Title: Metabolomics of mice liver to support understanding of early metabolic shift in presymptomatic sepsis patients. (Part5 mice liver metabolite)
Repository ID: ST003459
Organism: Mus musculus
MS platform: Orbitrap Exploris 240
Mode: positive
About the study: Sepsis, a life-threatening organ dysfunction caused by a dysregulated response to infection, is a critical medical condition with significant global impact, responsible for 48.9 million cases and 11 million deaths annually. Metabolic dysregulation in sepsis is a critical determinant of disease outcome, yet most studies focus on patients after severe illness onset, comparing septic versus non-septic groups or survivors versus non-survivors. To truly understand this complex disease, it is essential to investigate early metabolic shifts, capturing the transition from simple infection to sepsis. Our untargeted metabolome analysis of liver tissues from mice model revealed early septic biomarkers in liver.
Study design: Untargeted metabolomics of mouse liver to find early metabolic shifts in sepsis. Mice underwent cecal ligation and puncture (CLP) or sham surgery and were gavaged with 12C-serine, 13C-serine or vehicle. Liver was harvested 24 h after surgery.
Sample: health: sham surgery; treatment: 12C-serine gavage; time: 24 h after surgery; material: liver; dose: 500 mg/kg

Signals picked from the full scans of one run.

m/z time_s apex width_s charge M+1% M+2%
494.324 575 2.3e5 3 - - -
468.787 575 1.4e5 3 - - -
297.242 575 1.2e5 9 - - -
313.329 575 8.8e4 10 - - -
284.331 575 5.8e5 7 1 26 -
433.274 575 4.2e5 9 - - -
408.254 575 1.7e5 9 - - -
115.038 575 1.4e5 8 - - -
200.128 575 1.0e5 32 - - -
293.209 575 9.3e4 7 - - -
221.117 575 8.0e4 3 - - -
936.569 576 5.2e5 9 1 55 -
579.426 576 1.7e5 13 - - -
330.337 577 6.1e5 3 - - -
724.451 577 4.6e5 4 1 46 -
644.494 577 2.4e5 5 - - -
298.274 577 1.4e5 7 - - -
280.264 577 1.4e5 7 - - -
235.206 577 9.3e4 3 - - -
520.333 577 8.5e4 5 - - -
341.172 577 2.3e5 4 - - -
433.776 577 2.1e5 9 - - -
151.112 577 8.5e4 5 - - -
255.158 577 8.3e4 9 - - -
768.478 578 2.0e5 3 - - -
355.285 579 1.1e5 3 - - -
209.190 579 1.0e5 5 - - -
375.290 579 5.3e5 3 2 31 -
387.274 579 1.9e5 5 - - -
320.243 579 1.9e5 7 - - -
443.241 579 1.2e5 3 - - -
593.442 580 2.8e5 18 2 61 -
298.347 580 1.3e5 5 - - -
290.926 580 9.4e4 5 - - -
144.066 580 7.7e4 5 - - -
397.304 580 3.8e5 4 - - -
227.164 580 2.5e5 4 - - -
325.178 580 2.3e5 7 - - -
139.112 580 2.2e5 6 - - -
199.133 580 1.7e5 5 - - -
332.279 580 1.3e5 5 - - -
295.225 580 8.5e4 5 - - -
557.414 581 1.5e5 11 2 56 -
301.216 581 1.3e5 3 - - -
513.322 581 1.2e5 36 - - -
121.101 581 1.0e5 37 - - -
282.204 582 7.6e4 6 - - -
452.280 582 2.2e5 10 - - -
420.319 582 1.0e5 17 - - -
318.264 583 4.9e5 7 - - -
267.231 583 8.6e4 28 - - -
584.358 584 5.6e5 10 1 44 -
540.332 584 4.4e5 9 1 33 -
372.347 584 4.3e5 3 - - -
394.329 584 2.5e5 3 - - -
496.306 584 2.3e5 10 - - -
177.112 584 2.1e5 5 - - -
535.400 584 1.3e5 12 2 57 -
701.408 584 1.3e5 204 - - -
424.364 584 1.0e5 23 - - -
332.860 584 8.7e4 11 - - -
759.574 584 8.7e4 5 - - -
134.959 584 1.2e5 72 - - -
150.027 584 9.7e4 6 - - -
397.272 584 9.1e4 8 - - -
89.071 584 9.0e4 18 - - -
129.055 584 8.9e4 55 - - -
520.333 584 8.7e4 13 - - -
444.362 585 3.0e5 4 - - -
449.318 585 1.3e5 3 - - -
70.073 585 1.1e5 18 - - -
482.405 585 8.5e4 15 - - -
297.279 585 7.8e4 49 - - -
337.272 586 7.8e4 8 - - -
343.295 586 2.0e5 9 - - -
269.211 586 1.1e5 100 - - -
359.243 586 8.4e4 10 - - -
89.085 586 8.4e4 51 - - -
123.055 586 7.9e4 10 - - -
267.194 587 1.6e5 5 - - -
281.912 587 7.6e4 14 - - -
406.120 588 2.1e5 4 - - -
244.227 588 1.0e5 13 - - -
609.881 588 7.2e4 7 - - -
227.201 588 2.5e5 12 - - -
364.834 588 8.4e4 28 - - -
548.452 588 7.8e4 3 - - -
209.190 589 1.5e5 15 - - -
183.174 589 9.0e4 3 - - -
624.236 589 6.8e4 9 - - -
187.133 590 7.4e4 9 - - -
339.214 590 1.0e5 4 - - -
214.217 591 2.3e5 4 - - -
383.141 591 1.9e5 5 - - -
299.222 591 1.4e5 3 - - -
600.698 591 8.8e4 7 - - -
521.829 591 8.4e4 15 - - -
440.869 591 7.7e4 11 - - -
253.143 591 7.4e4 38 - - -
240.232 592 1.1e5 4 - - -
354.270 592 9.6e4 12 - - -
139.075 592 7.3e4 3 - - -
479.371 592 7.2e4 5 - - -
350.947 592 6.9e4 8 - - -
571.429 592 2.5e5 22 - - -
507.794 592 1.7e5 5 - - -
277.180 592 7.8e4 14 - - -
291.195 592 7.8e4 27 - - -
220.934 592 7.0e4 7 - - -
427.378 592 6.7e4 6 - - -
556.442 592 6.3e4 7 - - -
301.237 593 1.6e5 3 - - -
189.112 593 1.1e5 14 - - -
579.361 593 8.9e4 14 - - -
230.183 593 7.0e4 6 - - -
253.180 593 6.7e4 9 - - -
143.070 593 6.4e4 5 - - -
343.332 594 7.1e5 5 1 22 -
86.060 594 8.4e4 67 - - -
296.899 594 7.3e4 7 - - -
184.133 594 6.1e4 7 - - -
289.237 594 1.8e5 5 - - -
311.219 594 1.3e5 7 - - -
438.379 594 8.8e4 15 - - -
233.190 594 8.2e4 11 - - -
136.989 594 7.7e4 10 - - -
98.079 594 7.6e4 10 - - -
197.154 594 7.6e4 11 - - -
513.388 595 1.0e5 9 - - -
213.185 596 8.7e4 7 - - -
125.032 596 8.7e4 28 - - -
172.170 596 7.5e4 9 - - -
571.931 596 1.4e5 22 - - -
276.290 596 1.4e5 3 - - -
333.264 596 9.6e4 3 - - -
282.204 596 6.8e4 5 - - -
285.242 597 3.0e5 8 - - -
329.211 597 2.0e5 4 - - -
570.421 597 1.6e5 3 - - -
127.112 597 1.5e5 7 - - -
356.352 597 1.4e5 3 - - -
614.448 597 1.4e5 3 - - -
237.221 597 1.2e5 14 - - -
412.379 597 1.1e5 4 - - -
615.454 597 1.0e5 4 - - -
198.185 597 8.3e4 47 - - -
103.075 597 7.5e4 21 - - -
295.226 597 7.3e4 5 - - -
70.065 597 7.0e4 12 - - -
243.195 598 1.4e5 7 - - -
313.178 598 7.9e4 24 - - -
88.022 598 7.7e4 17 - - -
257.247 598 7.1e4 11 - - -
207.174 598 6.9e4 9 - - -
327.078 598 6.3e4 12 - - -
526.395 598 1.7e5 4 - - -
139.075 598 8.0e4 11 - - -
495.224 598 7.5e4 7 - - -
123.055 598 7.2e4 10 - - -
480.157 599 3.5e5 4 1 41 -
371.101 599 3.3e5 4 1 33 -
297.082 599 3.0e5 4 - - -
445.120 599 2.5e5 4 - - -
223.064 599 2.0e5 5 - - -
482.369 599 1.3e5 3 - - -
150.027 599 8.4e4 56 - - -
99.080 599 7.8e4 25 - - -
84.044 599 7.4e4 14 - - -
113.096 599 7.2e4 7 - - -
193.970 599 6.5e4 13 - - -
167.055 600 1.7e5 3 - - -
350.947 600 9.3e4 107 - - -
649.303 600 8.9e4 27 - - -
284.267 600 7.1e4 15 - - -
337.272 600 6.7e4 5 - - -
358.241 601 1.4e5 8 - - -
359.243 601 9.7e4 55 - - -
566.322 601 9.5e4 3 - - -
565.855 601 8.6e4 22 - - -
97.101 601 8.5e4 20 - - -
285.298 601 7.7e4 16 - - -
415.211 601 7.3e4 12 - - -
261.242 601 7.1e4 5 - - -
127.075 601 6.8e4 4 - - -
587.868 602 8.5e4 18 - - -
526.432 602 7.4e4 7 - - -
353.230 602 3.5e5 9 1 23 -
542.322 602 2.9e5 4 - - -
367.251 602 2.0e5 5 - - -
221.117 602 9.8e4 59 - - -
150.112 602 7.2e4 9 - - -
294.240 603 3.1e5 5 - - -
400.342 603 1.4e5 4 - - -
477.301 603 9.9e4 5 - - -
348.275 603 8.2e4 8 - - -
85.101 603 7.7e4 7 - - -
174.962 603 7.2e4 9 - - -
197.117 603 7.0e4 7 - - -
193.143 604 7.9e4 38 - - -
380.337 604 7.2e4 14 - - -
